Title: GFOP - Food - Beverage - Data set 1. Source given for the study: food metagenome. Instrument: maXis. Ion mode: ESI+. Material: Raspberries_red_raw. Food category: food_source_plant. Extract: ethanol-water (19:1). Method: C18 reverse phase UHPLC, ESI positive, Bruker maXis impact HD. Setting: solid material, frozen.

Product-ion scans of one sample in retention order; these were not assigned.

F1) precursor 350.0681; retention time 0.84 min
abundant (>33%):
203.0202	166.0012	157.0249	153.0124	143.0097
less abundant (8-33%):
251.0426	240.0379	233.0345	217.0341	191.0210	189.0040	182.0148	180.0169	173.0125	168.0001	156.9981	148.0192	144.0065	139.0024	134.0050	120.0082	111.0040

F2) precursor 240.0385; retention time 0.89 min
abundant (>33%):
139.0016	111.0062
less abundant (8-33%):
157.0496	157.0125	133.0482	129.0175	115.0395	68.9981
low abundance (<8%):
205.0023	185.0440	177.0056	158.9972	158.0174	144.9804	141.0059	140.0070	134.0043	130.0200	120.0055	112.0107	107.0179	87.0068

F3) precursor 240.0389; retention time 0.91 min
abundant (>33%):
139.0020	111.0069
less abundant (8-33%):
157.0484	157.0134	133.0472	129.0183	120.0061
low abundance (<8%):
195.0130	185.0444	184.9799	158.0173	153.0127	143.0041	140.0035	124.9946	121.0174	115.0389	115.0039	108.0076	107.0176	98.0151	68.9985

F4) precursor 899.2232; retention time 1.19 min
abundant (>33%):
575.1190
less abundant (8-33%):
899.2252	577.1247	576.1216	423.0727
low abundance (<8%):
578.1359	559.1197	558.1177	557.1076	449.0847	424.0717	330.0683	329.0645	299.0505	288.0586	287.0562

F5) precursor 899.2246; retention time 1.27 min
abundant (>33%):
575.1188
less abundant (8-33%):
899.2253	576.1230	423.0715	329.0658
low abundance (<8%):
578.1276	577.1235	557.1044	449.0951	425.0758	424.0714	287.0551

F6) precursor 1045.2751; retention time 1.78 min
abundant (>33%):
1045.2870	576.1219	575.1172
less abundant (8-33%):
577.1249	423.0723
low abundance (<8%):
469.1343	365.1197	329.0678	299.0564	287.0567

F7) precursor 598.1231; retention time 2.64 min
abundant (>33%):
449.0807	409.0943	287.0555
less abundant (8-33%):
483.0607	431.0736	427.1021	313.0642	311.0521	297.0377	291.0853	289.0557	288.0602	275.0520	271.0553	257.0427	247.0574	139.0370	127.0370	123.0441

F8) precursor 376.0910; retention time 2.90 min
abundant (>33%):
177.0537	145.0269
less abundant (8-33%):
287.0425	237.0282	195.0643	185.0424	178.0591
low abundance (<8%):
347.0394	288.0482	269.0334	261.0247	219.0146	201.0093	177.0130	163.0377	161.0139	150.0605	149.0605	146.9941	146.0296	143.0018	97.0293

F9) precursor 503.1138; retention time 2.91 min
abundant (>33%):
287.0538
less abundant (8-33%):
363.0713	288.0586	237.0256	219.0166	177.0538
low abundance (<8%):
500.3487	415.0302	413.0716	381.0673	379.0336	361.0266	343.0172	337.0650	329.0516	255.0366	241.0194	201.0099	200.1382	98.9759

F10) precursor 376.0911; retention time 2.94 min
abundant (>33%):
177.0540
less abundant (8-33%):
287.0419	237.0264	195.0653	178.0564	149.0617	145.0278
low abundance (<8%):
269.0343	225.0462	219.0153	217.0409	196.0675	185.0403	163.0395	161.0078	156.0737	146.0286	143.0028	117.0332	98.9761

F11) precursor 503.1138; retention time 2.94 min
abundant (>33%):
287.0535
less abundant (8-33%):
363.0568	288.0576	237.0260	177.0545
low abundance (<8%):
413.0689	379.0315	361.0257	289.0517	219.0185	201.0082	200.1377	175.1321

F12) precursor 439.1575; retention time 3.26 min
abundant (>33%):
439.1573
less abundant (8-33%):
136.0758	129.1041	86.0968
low abundance (<8%):
317.1023	293.1151	265.1153	165.0519	145.0503

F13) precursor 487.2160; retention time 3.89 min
abundant (>33%):
487.2140
less abundant (8-33%):
335.0927
low abundance (<8%):
403.1064	310.0441	159.0922	147.0425	137.0628	136.0764	120.0819

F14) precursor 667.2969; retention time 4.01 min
abundant (>33%):
622.0300	337.1194
less abundant (8-33%):
665.4091	664.4132	635.2684	623.0295	510.2208	479.1988	478.1947	464.2130	452.2174	369.1440	338.1270	315.1331
low abundance (<8%):
617.2615	458.1680	371.1535	370.1513	339.1314	325.1132	299.1357	166.0865

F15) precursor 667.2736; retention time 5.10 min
abundant (>33%):
622.0294
less abundant (8-33%):
667.2720	635.2415	623.0353	514.1954
low abundance (<8%):
636.2510	509.3227	456.3285	456.2899	455.3174	410.3169	407.3282	325.2039	249.1508	247.1638	205.1591	187.1508	177.1630	174.1360

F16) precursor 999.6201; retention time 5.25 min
abundant (>33%):
481.2931	455.3143	453.2986	437.3025	391.2987	235.1330
less abundant (8-33%):
482.2993	471.3105	465.2995	456.3193	451.2838	439.3170	438.3096	435.2863	419.2961	409.3080	203.1780	201.1624	191.1788	189.1623	187.1479	173.1340

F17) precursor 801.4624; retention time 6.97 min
abundant (>33%):
801.4617

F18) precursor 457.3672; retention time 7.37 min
abundant (>33%):
457.3712
less abundant (8-33%):
439.3594	135.1140
low abundance (<8%):
440.3614	249.1842	235.1686	203.1776	189.1650	175.1451	161.1343	149.1309	139.1089	137.1298

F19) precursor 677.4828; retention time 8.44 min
abundant (>33%):
677.4810
low abundance (<8%):
677.3277

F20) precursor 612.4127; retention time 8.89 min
abundant (>33%):
612.4147
less abundant (8-33%):
573.3642	287.0561
low abundance (<8%):
574.3667	447.3032	389.2599

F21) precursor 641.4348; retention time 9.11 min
abundant (>33%):
641.4326
low abundance (<8%):
389.2487

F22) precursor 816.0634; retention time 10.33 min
abundant (>33%):
816.0636	184.0735
less abundant (8-33%):
814.5579	671.5948	631.5664
low abundance (<8%):
389.2455	117.0880

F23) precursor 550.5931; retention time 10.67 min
abundant (>33%):
550.5974
low abundance (<8%):
493.9941	298.3117

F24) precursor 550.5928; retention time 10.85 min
abundant (>33%):
550.5974
less abundant (8-33%):
298.3159
low abundance (<8%):
494.0045	265.2545	215.0090

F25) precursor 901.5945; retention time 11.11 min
abundant (>33%):
901.5988
less abundant (8-33%):
899.7142
low abundance (<8%):
899.6280	899.1201	879.5951	707.4495	649.4143	608.6469	591.3738	533.3273	475.2895	200.1181	157.1215

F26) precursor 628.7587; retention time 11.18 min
abundant (>33%):
628.7582
less abundant (8-33%):
563.3801
low abundance (<8%):
457.1886	447.2860

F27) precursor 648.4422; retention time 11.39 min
abundant (>33%):
648.4393
low abundance (<8%):
525.3627	505.3303	337.1115

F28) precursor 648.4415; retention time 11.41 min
abundant (>33%):
648.4406
low abundance (<8%):
496.8238	447.2856	438.2826	186.1256

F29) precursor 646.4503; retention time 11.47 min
abundant (>33%):
632.0877	563.3808	481.2936	475.2808	447.2921	438.2885	409.2699

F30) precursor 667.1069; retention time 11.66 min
abundant (>33%):
667.1049
low abundance (<8%):
651.7604	651.4117	533.3252	505.3423	475.2878	87.0449

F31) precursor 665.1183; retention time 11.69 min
abundant (>33%):
662.4908	652.1132	651.4317	649.4004	591.3701	505.3229	475.2851	423.2641	417.2464	394.2412	389.2581	200.1251	136.0601

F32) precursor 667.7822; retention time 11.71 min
abundant (>33%):
667.7859
low abundance (<8%):
651.4278	592.3740	568.3687	533.3278	496.3271	467.8152	438.7975	438.2825	389.2516	351.2253

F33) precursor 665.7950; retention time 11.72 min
abundant (>33%):
652.0997	651.4385	649.4052	621.4155	533.3368	438.2931	417.2396	136.0587

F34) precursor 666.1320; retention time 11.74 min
abundant (>33%):
651.7868	651.4521	649.4169	621.4225	533.3399	438.2885

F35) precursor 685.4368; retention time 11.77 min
abundant (>33%):
685.4361
low abundance (<8%):
683.4240

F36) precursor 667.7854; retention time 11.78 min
abundant (>33%):
667.7870
low abundance (<8%):
447.2947

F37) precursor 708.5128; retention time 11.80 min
abundant (>33%):
664.4575	663.4552	608.3954	607.3909	552.3323	551.3293	495.2650
less abundant (8-33%):
665.4621	609.4054	553.3378	496.2641	439.2042
low abundance (<8%):
708.5065	705.8057	497.2725

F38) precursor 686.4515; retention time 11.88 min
abundant (>33%):
686.4488
low abundance (<8%):
684.4576	670.7823	597.3901	533.3113	510.3250	509.3217	481.7967	481.3064	476.2929	475.2816	452.2904	394.2476

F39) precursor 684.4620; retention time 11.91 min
abundant (>33%):
684.4568	671.1086	670.7908	591.3771	533.3332	481.3032	475.2808	452.2880	438.2881	423.2646	394.2438	365.7260

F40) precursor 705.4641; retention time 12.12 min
abundant (>33%):
705.4672
less abundant (8-33%):
690.7976	690.1301
low abundance (<8%):
690.4638	510.3238	475.2829	452.2846

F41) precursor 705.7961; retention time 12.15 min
abundant (>33%):
705.7993
low abundance (<8%):
690.7918	690.4736	690.1279	649.4137	591.3850	481.3083	475.2900	452.7854	452.2763	423.2639	394.2430

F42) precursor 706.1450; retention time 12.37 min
abundant (>33%):
706.1455
low abundance (<8%):
679.4521

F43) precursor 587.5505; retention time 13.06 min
abundant (>33%):
587.5487
low abundance (<8%):
135.0075
